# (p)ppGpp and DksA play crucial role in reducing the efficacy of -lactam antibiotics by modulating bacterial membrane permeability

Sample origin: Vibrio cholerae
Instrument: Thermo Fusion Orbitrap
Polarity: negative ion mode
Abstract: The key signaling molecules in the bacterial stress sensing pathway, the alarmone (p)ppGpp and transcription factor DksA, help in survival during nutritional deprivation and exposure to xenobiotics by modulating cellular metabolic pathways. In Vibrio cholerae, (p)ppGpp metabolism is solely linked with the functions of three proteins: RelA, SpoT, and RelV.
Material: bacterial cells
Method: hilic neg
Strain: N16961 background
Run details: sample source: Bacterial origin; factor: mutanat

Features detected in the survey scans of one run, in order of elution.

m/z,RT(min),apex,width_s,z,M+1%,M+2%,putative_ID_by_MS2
406.6296,1.68,7.8e4,9,-,-,-,
408.6269,1.68,7.3e4,9,-,-,-,
480.5622,1.68,6.8e4,9,-,-,-,
316.7230,1.68,6.8e4,11,-,-,-,
153.8685,1.68,5.8e4,9,-,-,-,
484.5567,1.68,5.6e4,9,-,-,-,
318.7202,1.68,5.6e4,9,-,-,-,
199.8050,1.68,5.5e4,7,-,-,-,
134.8945,1.71,6.2e5,18,-,-,-,
160.8419,1.71,2.0e5,21,-,-,-,
136.8915,1.71,1.9e5,18,-,-,-,
332.6970,1.71,1.8e5,9,-,-,-,
162.8390,1.71,1.8e5,25,-,-,-,
258.7643,1.71,1.8e5,9,-,-,-,
334.6943,1.71,1.4e5,9,-,-,-,
94.9249,1.71,1.3e5,20,-,-,-,
256.7672,1.71,1.3e5,9,-,-,-,
182.8345,1.71,1.1e5,11,-,-,-,
184.8315,1.71,1.1e5,11,-,-,-,
332.0592,1.71,1.1e5,23,1,10,33,
162.8422,1.71,9.8e4,14,-,-,-,
260.7615,1.71,9.7e4,9,-,-,-,
330.6998,1.71,9.7e4,9,-,-,-,
164.8394,1.71,9.5e4,12,-,-,-,
336.6916,1.71,6.6e4,9,-,-,-,
135.8946,1.71,6.5e4,21,-,-,-,
201.0405,1.71,6.1e4,21,1,13,-,
164.8361,1.71,5.6e4,20,-,-,-,
220.9710,1.74,8.6e4,14,-,-,-,
110.8998,1.74,5.4e4,59,-,-,-,
108.9018,1.77,9.7e5,59,-,-,-,
110.8988,1.77,6.7e5,57,-,-,-,
309.0843,1.79,1.2e5,25,-,-,-,C12H13N4O6-
112.8959,1.79,1.2e5,57,-,-,-,
158.9390,1.79,5.4e4,25,-,-,-,
111.0198,1.82,5.1e5,14,1,5,1,
410.2218,2.00,4.5e5,9,1,22,32,
434.2663,2.00,1.7e5,9,1,27,-,
374.2451,2.00,1.6e5,9,1,24,-,
265.1481,2.00,5.4e4,7,-,-,-,
452.2785,2.09,6.1e4,11,1,22,-,
450.2629,2.15,8.0e4,14,1,23,-,LPE 16:1; C21H42NO7P [M-H]-
694.6674,2.21,8.7e4,28,1,17,-,
694.0018,2.21,7.5e4,27,1,20,-,
980.6801,2.21,5.9e4,27,1,19,-,
142.9728,2.24,4.7e5,28,-,-,-,
140.9757,2.24,4.5e5,28,-,-,-,
195.9761,2.24,2.5e5,28,-,-,-,
123.9491,2.24,1.6e5,28,-,-,-,
89.9695,2.24,1.5e5,30,-,-,-,
197.9732,2.24,1.2e5,28,-,-,-,
462.9896,2.24,1.0e5,28,1,38,-,
329.4830,2.24,8.5e4,27,-,-,-,
301.9828,2.24,7.9e4,25,-,-,-,
409.9863,2.24,7.6e4,30,1,41,-,
498.3252,2.24,6.9e4,25,-,-,-,
74.9400,2.24,6.7e4,32,-,-,-,
303.9798,2.24,6.3e4,27,-,-,-,
356.9830,2.24,5.9e4,27,-,-,-,
106.9226,2.24,5.7e4,28,-,-,-,
127.9432,2.24,5.6e4,28,-,-,-,
980.0143,2.24,5.1e4,28,1,34,-,
838.0065,2.27,1.9e5,28,1,41,-,
946.0102,2.27,5.6e4,28,2,64,-,
70.9459,2.30,4.4e5,30,-,-,-,
72.9429,2.30,3.8e5,32,-,-,-,
836.0096,2.30,1.3e5,28,1,70,-,
837.5075,2.30,7.3e4,30,-,-,-,
82.9717,2.30,6.0e4,23,-,-,-,
693.3361,2.30,5.8e4,30,-,-,-,
87.9724,2.33,2.2e5,28,-,-,-,
193.9791,2.33,1.8e5,28,-,-,-,
144.9698,2.33,1.6e5,28,-,-,-,
125.9462,2.33,1.5e5,28,-,-,-,
80.9747,2.33,1.3e5,21,-,-,-,
838.6723,2.33,9.2e4,30,3,84,-,
94.9903,2.33,9.1e4,25,-,-,-,
836.6752,2.33,9.1e4,25,3,104,-,
695.3331,2.33,8.4e4,30,-,-,-,
695.9989,2.33,7.8e4,28,1,16,39,
696.6646,2.33,6.9e4,23,-,-,-,
328.4844,2.33,6.5e4,25,-,-,-,
464.9866,2.33,6.5e4,30,-,-,-,
838.5059,2.33,6.5e4,28,2,120,-,
839.5040,2.33,6.4e4,21,2,144,-,
498.9908,2.33,6.1e4,25,-,-,-,
330.4815,2.33,5.8e4,28,-,-,-,
499.6565,2.33,5.7e4,28,-,-,-,
836.5087,2.33,5.4e4,28,-,-,-,
108.9196,2.33,5.4e4,28,-,-,-,
945.0116,2.33,5.3e4,28,2,112,-,
497.6594,2.33,5.2e4,23,-,-,-,
248.9795,2.33,5.1e4,27,-,-,-,
354.9861,2.33,5.0e4,28,-,-,-,
407.9893,2.33,4.9e4,27,-,-,-,
117.0192,2.39,2.2e5,16,1,4,-,C4H5O4-
101.0242,2.42,8.6e5,9,1,4,-,C4H5O3-
115.0035,2.42,2.6e5,9,1,5,-,
75.0086,2.42,8.7e4,16,-,-,-,
374.2389,2.42,8.1e4,9,1,23,64,
116.0351,2.42,7.4e4,20,-,-,-,
129.0556,2.42,6.6e4,30,-,-,-,
115.0399,2.42,6.1e4,20,-,-,-,
128.0352,2.42,5.4e4,21,-,-,-,
360.0718,2.45,5.5e5,12,1,12,34,C12H15ClN5O6-
134.8945,2.45,5.2e5,25,-,-,-,
162.8390,2.45,2.4e5,28,-,-,-,
160.8419,2.45,2.4e5,30,-,-,-,
229.1558,2.45,8.4e4,11,-,-,-,
164.8361,2.45,7.3e4,32,-,-,-,
220.9711,2.45,7.1e4,14,-,-,-,
122.0246,2.48,4.4e6,9,1,6,-,
257.0435,2.48,4.9e5,14,1,10,33,
324.0951,2.48,4.7e5,27,1,12,-,C12H14N5O6-
134.0471,2.48,2.9e5,16,1,7,-,C5H4N5-
92.9278,2.48,1.9e5,16,-,-,-,
110.9756,2.48,1.6e5,7,-,-,-,
80.9650,2.48,1.6e5,7,-,-,-,
136.8915,2.48,1.5e5,25,-,-,-,
164.8394,2.48,1.2e5,14,-,-,-,
162.8422,2.48,1.1e5,14,-,-,-,
184.8315,2.48,1.0e5,14,-,-,-,
182.8345,2.48,9.4e4,18,-,-,-,
135.8946,2.48,5.3e4,18,-,-,-,
133.0505,2.51,8.8e4,27,1,9,22,C5H9O4-
316.7230,2.51,5.6e4,43,-,-,-,
195.9573,2.51,5.1e4,7,-,-,-,
279.0391,2.53,1.8e6,14,1,10,32,
171.0078,2.53,1.5e5,14,-,-,-,
258.7643,2.53,1.4e5,41,-,-,-,
116.9284,2.53,1.1e5,131,-,-,-,
334.6942,2.53,1.1e5,41,-,-,-,
306.0581,2.53,8.1e4,20,-,-,-,
330.6998,2.53,7.9e4,41,-,-,-,
260.7615,2.53,7.9e4,41,-,-,-,
318.8732,2.53,7.4e4,16,-,-,-,
257.1144,2.53,7.2e4,11,1,15,-,
408.6269,2.53,5.7e4,39,-,-,-,
135.0311,2.56,1.6e6,20,1,5,-,C5H3N4O-
243.0624,2.56,2.9e5,20,1,9,-,
332.6970,2.56,1.4e5,41,-,-,-,
374.2451,2.56,9.8e4,16,1,26,-,
256.7672,2.56,9.8e4,39,-,-,-,
434.2662,2.56,8.6e4,16,1,27,-,
282.8965,2.56,8.1e4,18,-,-,-,
320.8703,2.56,7.6e4,16,-,-,-,
284.8937,2.56,6.2e4,18,-,-,-,
304.8964,2.56,5.3e4,16,-,-,-,
406.6296,2.56,5.3e4,43,-,-,-,
173.0049,2.56,5.1e4,18,-,-,-,
482.5595,2.56,5.0e4,43,-,-,-,
145.0505,2.59,2.1e6,9,1,6,1,C6H9O4-
127.0399,2.59,1.0e5,9,-,-,-,
101.0606,2.59,8.5e4,92,-,-,-,C5H9O2-
197.8079,2.59,7.4e4,43,-,-,-,
195.8108,2.59,5.7e4,44,-,-,-,
155.0097,2.62,1.8e6,7,1,5,1,C5H3N2O4-
111.0198,2.62,1.1e6,7,1,4,2,
399.0795,2.62,1.8e5,7,1,17,-,
89.0242,2.68,4.1e6,7,1,3,1,C3H5O3-
162.9569,2.68,1.6e5,9,-,-,-,
217.0120,2.68,1.2e5,7,-,-,-,
189.0339,2.68,6.6e4,7,-,-,-,
187.0014,2.68,6.2e4,7,-,-,-,
217.0031,2.68,5.1e4,39,-,-,-,
266.0897,2.68,5.1e4,23,-,-,-,
329.1105,2.71,5.8e4,7,-,-,-,
302.0663,2.74,8.3e5,23,1,11,31,
325.0792,2.74,4.8e5,7,1,13,-,
227.1038,2.74,5.3e4,7,-,-,-,
326.1108,2.77,1.3e5,20,1,13,-,
312.0951,2.80,7.2e4,18,1,11,-,C11H14N5O6-
255.8222,2.83,9.4e4,28,-,-,-,
257.8193,2.86,9.4e4,30,-,-,-,
128.9594,2.89,8.9e4,21,-,-,-,
274.0934,2.92,3.5e6,9,1,12,1,C11H16NO7-
310.0701,2.92,4.7e5,9,1,12,33,C11H17ClNO7-
337.0891,2.95,2.3e5,9,1,14,-,C11H17N2O10-
348.0259,2.95,8.4e4,9,-,-,-,
374.0187,2.95,8.1e4,9,-,-,-,
202.0723,2.98,6.7e4,7,-,-,-,
131.0348,2.98,6.1e4,16,-,-,-,
357.2146,3.01,6.0e4,7,-,-,-,
218.1034,3.07,1.5e6,7,1,9,-,
300.1818,3.07,4.2e5,7,1,16,-,C15H26NO5-
160.0614,3.07,4.1e5,7,-,-,-,C6H10NO4-
254.0802,3.07,2.2e5,7,-,-,-,C9H17NO5 [M+Cl]-
231.1351,3.07,7.7e4,7,-,-,-,C10H19N2O4-
256.0773,3.07,7.7e4,7,-,-,-,
75.0086,3.10,1.1e5,9,-,-,-,
444.2467,3.10,7.1e4,7,-,-,-,
152.9957,3.10,6.3e4,7,-,-,-,C3H6O5P-
146.0457,3.13,4.6e5,9,-,-,-,
87.0086,3.13,1.5e5,12,1,3,-,
211.0013,3.13,1.3e5,7,-,-,-,C5H8O7P-
171.0662,3.13,7.7e4,9,-,-,-,
217.1194,3.13,7.5e4,5,-,-,-,
171.0298,3.13,5.3e4,5,-,-,-,
250.9732,3.13,5.2e4,11,-,-,-,
128.0352,3.16,2.0e6,7,1,5,-,C5H6NO3-
177.0404,3.16,7.9e5,11,1,7,-,2-keto-3-deoxy-d-gluconic acid; C6H10O6 [M-H]-
137.0355,3.16,7.0e5,7,1,6,-,C6H5N2O2-
105.0192,3.16,1.8e5,11,1,4,-,
201.9679,3.16,1.2e5,5,-,-,-,
93.0456,3.16,8.7e4,7,-,-,-,
165.0226,3.16,7.5e4,7,-,-,-,
132.0301,3.16,6.4e4,5,-,-,-,
135.0297,3.16,5.2e4,11,-,-,-,
110.0358,3.18,2.1e5,16,1,5,-,
96.9696,3.18,6.9e4,23,-,-,-,
274.1411,3.18,5.2e4,7,-,-,-,
187.0975,3.21,1.9e5,9,1,10,-,
144.1109,3.24,6.5e4,69,-,-,-,
135.9208,3.27,5.9e4,89,-,-,-,
283.0686,3.36,7.5e5,14,1,11,1,
218.1034,3.36,1.7e5,9,1,11,-,
304.0537,3.51,5.0e4,25,-,-,-,
341.0062,3.57,8.7e4,25,1,14,36,
267.0737,3.60,1.7e6,25,1,12,-,
305.0474,3.60,1.3e5,25,1,13,-,
303.0503,3.63,4.2e5,25,-,-,-,
330.0693,3.66,5.1e4,25,-,-,-,
187.0724,3.69,4.9e4,11,-,-,-,
300.1818,3.80,1.1e5,11,1,17,-,
150.0420,3.83,7.1e5,21,1,5,-,guanine; C5H5N5O [M-H]-
186.0188,3.89,6.9e4,21,-,-,-,C5H5ClN5O-
101.0606,3.95,6.7e4,89,-,-,-,C5H9O2-
118.9306,4.01,9.2e4,85,-,-,-,
144.1109,4.01,6.6e4,138,-,-,-,
157.1233,4.01,5.4e4,225,-,-,-,
137.0355,4.10,1.7e5,9,1,8,-,C6H5N2O2-
121.0293,4.13,8.6e4,286,-,-,-,
134.0471,4.19,9.5e4,103,-,-,-,C5H4N5-
255.8222,4.19,6.0e4,82,-,-,-,
257.8193,4.22,6.0e4,80,-,-,-,
119.9468,4.22,5.7e4,30,-,-,-,
143.1076,4.25,7.4e5,222,-,-,-,C8H15O2-
128.9594,4.28,9.5e4,108,-,-,-,
146.0457,4.31,9.6e4,9,-,-,-,
243.0624,4.40,6.0e4,21,1,11,-,
135.9208,4.40,5.9e4,25,-,-,-,
215.0674,4.43,2.4e5,12,1,10,-,
115.0763,4.45,9.9e4,188,-,-,-,C6H11O2-
138.0195,4.51,4.8e5,220,-,-,-,
105.0192,4.51,7.4e4,76,-,-,-,C3H5O4-
164.0716,4.54,3.5e5,30,-,-,-,C9H11NO2 [M-H]-
128.0352,4.57,3.1e5,9,1,5,-,
117.0192,4.63,5.9e6,12,1,4,1,
73.0293,4.63,5.7e5,12,1,3,-,
273.0020,4.63,2.3e5,9,1,9,6,
99.0086,4.63,1.4e5,14,1,3,-,
190.9519,4.63,1.3e5,14,-,-,-,
257.0280,4.63,1.1e5,9,1,8,-,
228.9078,4.63,7.3e4,12,-,-,-,
174.9779,4.63,6.0e4,14,-,-,-,
302.8405,4.63,5.2e4,12,-,-,-,
338.1095,4.66,5.1e4,12,-,-,-,
283.0686,4.75,3.7e5,9,1,11,-,
256.0595,4.75,3.5e5,46,-,-,-,
258.0565,4.75,1.2e5,46,1,11,-,
130.0872,4.78,7.7e5,39,1,7,-,
215.0328,4.87,1.9e5,19,1,8,33,
356.0172,4.87,5.9e4,20,1,11,34,
282.0846,4.90,1.4e6,20,1,11,1,
601.1531,4.90,1.5e5,16,1,20,32,
149.0454,4.93,1.2e5,11,-,-,-,
273.0021,4.96,6.0e4,9,-,-,-,
318.0612,5.02,4.2e5,20,-,-,-,
320.0583,5.02,1.3e5,20,-,-,-,
162.8421,5.10,8.7e4,11,-,-,-,
134.8945,5.22,2.8e5,11,-,-,-,
153.8685,5.22,8.7e4,9,-,-,-,
116.9284,5.22,7.7e4,9,-,-,-,
155.8655,5.22,5.6e4,30,-,-,-,
215.0674,5.25,1.5e5,7,-,-,-,
92.9278,5.25,1.3e5,43,-,-,-,
257.8193,5.25,1.1e5,21,-,-,-,
255.8222,5.25,1.1e5,13,-,-,-,
136.8916,5.25,8.1e4,11,-,-,-,
220.9711,5.25,5.3e4,25,1,16,41,
94.9249,5.28,9.4e4,43,-,-,-,
148.0436,5.31,8.7e4,14,-,-,-,
117.0192,5.37,1.6e6,11,1,4,1,
73.0293,5.37,1.5e5,12,-,-,-,
145.0141,5.37,1.2e5,9,1,5,-,C5H5O5-
245.0433,5.40,4.5e5,9,1,7,2,C6H14O8P-
202.9874,5.40,5.2e4,55,-,-,-,
149.0454,5.43,6.2e4,11,-,-,-,
162.8390,5.46,4.3e5,39,-,-,-,
160.8419,5.46,4.3e5,41,-,-,-,
162.8422,5.46,1.6e5,7,-,-,-,
164.8393,5.46,1.5e5,7,-,-,-,
217.0485,5.46,1.5e5,9,1,7,29,
164.8360,5.46,1.3e5,39,-,-,-,
173.0091,5.46,7.4e4,34,-,-,-,C6H5O6-
166.8349,5.46,5.8e4,7,-,-,-,
237.0915,5.49,6.5e4,7,-,-,-,
215.0328,5.55,9.6e5,14,1,7,34,
116.0715,5.55,4.1e5,11,1,6,-,
180.0666,5.58,1.8e5,9,-,-,-,C9H10NO3-
199.8050,5.58,1.7e5,30,1,3,-,
179.0560,5.58,1.3e5,14,1,8,-,
197.8079,5.61,3.6e5,30,-,-,-,
195.8108,5.61,2.7e5,30,-,-,-,
185.0455,5.61,1.5e5,7,-,-,-,C8H9O5-
141.0556,5.61,1.0e5,7,-,-,-,
97.0657,5.61,8.9e4,7,-,-,-,
234.9759,5.61,5.0e4,46,1,7,41,
245.0433,5.64,3.6e5,9,1,6,-,C6H14O8P-
127.0011,5.64,1.3e5,61,1,4,-,
114.0559,5.67,1.7e5,9,1,6,-,
217.0031,5.70,2.5e5,52,1,7,-,
142.9751,5.76,3.6e5,170,-,-,-,
101.0242,5.76,8.3e4,14,-,-,-,C4H5O3-
237.0617,5.79,1.4e5,16,1,8,-,C8H13O8-
132.9463,5.79,1.0e5,35,-,-,-,
116.9723,5.79,5.1e4,23,-,-,-,
115.0035,5.85,1.0e6,14,-,-,-,
71.0137,5.85,9.0e4,14,-,-,-,
174.0407,5.91,1.8e5,9,1,6,-,
101.0242,5.91,1.5e5,11,1,4,-,C4H5O3-
205.0830,5.91,5.2e4,7,-,-,-,
147.0297,5.94,9.3e5,9,1,6,1,C5H7O5-
129.0192,5.94,2.5e5,9,1,6,-,
257.0780,5.94,1.8e5,7,1,10,-,C10H13N2O6-
259.1301,5.97,7.3e4,9,-,-,-,
403.5558,5.97,7.1e4,9,2,27,-,
159.0774,5.97,7.1e4,9,-,-,-,C6H11N2O3-
352.9971,5.99,5.2e4,9,-,-,-,
338.5442,6.02,1.6e5,5,2,21,-,
596.0206,6.02,1.2e5,7,-,-,-,
133.0141,6.05,5.3e6,14,1,5,1,C4H5O5-
558.0646,6.05,1.0e6,7,1,16,3,C15H22N5O14P2-
606.0746,6.05,6.5e5,7,1,18,5,
88.0402,6.05,2.2e5,9,-,-,-,
134.8945,6.05,9.2e4,30,-,-,-,
644.0306,6.05,9.0e4,5,1,18,-,
257.9345,6.05,8.0e4,11,-,-,-,
302.5337,6.05,6.6e4,7,-,-,-,
331.0551,6.08,7.3e5,5,1,11,8,
369.0109,6.08,2.7e5,5,1,9,15,
245.1144,6.08,1.8e5,7,1,10,-,
315.0812,6.08,1.2e5,7,-,-,-,C10H16N2NaO8-
184.0017,6.08,1.0e5,9,-,-,-,
353.0370,6.08,1.0e5,5,-,-,-,
219.9785,6.08,8.4e4,9,-,-,-,
244.0230,6.08,7.8e4,9,-,-,-,
406.9668,6.08,5.9e4,5,-,-,-,
281.9789,6.08,5.2e4,11,-,-,-,
146.0457,6.11,1.6e7,9,1,5,1,C5H9NO4 [M-H]-
128.0352,6.11,1.8e6,9,1,5,-,
102.0559,6.11,8.5e5,9,1,4,-,
281.9693,6.11,1.0e5,7,-,-,-,
147.0427,6.11,5.5e4,7,-,-,-,
488.1622,6.14,8.8e5,7,1,18,-,
247.0937,6.14,2.5e5,11,1,11,-,C9H15N2O6-
96.9599,6.14,2.3e5,7,-,-,-,
565.0479,6.14,1.5e5,7,1,15,-,Uridine diphosphate glucose; C15H24N2O17P2 [M-H]-
362.6028,6.14,9.4e4,7,-,-,-,
173.0567,6.14,9.4e4,7,-,-,-,
132.0301,6.14,8.8e4,9,1,9,-,C4H7NO4 [M-H]-
341.1091,6.17,1.1e6,7,1,13,2,
401.1302,6.17,8.6e5,7,1,16,3,
595.6638,6.17,6.3e5,7,2,45,-,
233.0780,6.17,4.6e5,9,1,8,-,
475.1306,6.17,1.3e5,7,1,20,-,
387.1146,6.17,1.3e5,7,1,13,-,
160.0614,6.17,1.3e5,9,-,-,-,
118.0508,6.17,1.3e5,11,-,-,-,C4H8NO3-
168.9907,6.17,1.0e5,11,-,-,-,C3H6O6P-
404.1047,6.17,9.7e4,7,1,12,-,
98.0246,6.17,8.6e4,11,-,-,-,
499.1073,6.17,6.4e4,9,-,-,-,
513.1228,6.17,6.1e4,5,-,-,-,
618.0858,6.17,5.9e4,9,-,-,-,
330.0611,6.17,5.8e4,11,1,12,-,
614.6416,6.17,5.6e4,7,2,51,-,
346.0560,6.20,1.0e6,11,1,12,1,
377.0858,6.20,6.9e5,9,1,15,32,
171.0063,6.20,6.8e5,11,1,3,-,
323.0288,6.20,4.9e5,9,1,10,1,
275.0887,6.20,9.4e4,7,-,-,-,C10H15N2O7-
535.0847,6.20,8.8e4,9,2,39,-,
165.0192,6.20,5.3e4,53,-,-,-,
229.0120,6.23,2.6e5,12,1,6,-,
217.0830,6.23,1.2e5,7,-,-,-,C8H13N2O5-
524.6266,6.23,9.3e4,7,-,-,-,
154.9750,6.23,6.9e4,20,-,-,-,
74.0246,6.23,5.4e4,11,-,-,-,
347.0400,6.26,1.6e5,11,1,10,-,Inosine-5'-monophosphate; C10H13N4O8P [M-H]-
300.0491,6.26,1.5e5,11,1,9,-,
245.1144,6.26,8.4e4,9,-,-,-,
243.0988,6.26,8.2e4,7,-,-,-,
290.0996,6.26,5.5e4,7,-,-,-,
138.9800,6.26,5.1e4,14,-,-,-,
201.0881,6.29,6.3e4,9,-,-,-,
332.9552,6.29,6.1e4,7,-,-,-,
259.0226,6.32,2.0e6,11,1,7,2,
322.0447,6.32,2.8e5,9,1,10,-,
145.0617,6.32,1.2e5,9,-,-,-,C5H9N2O3-
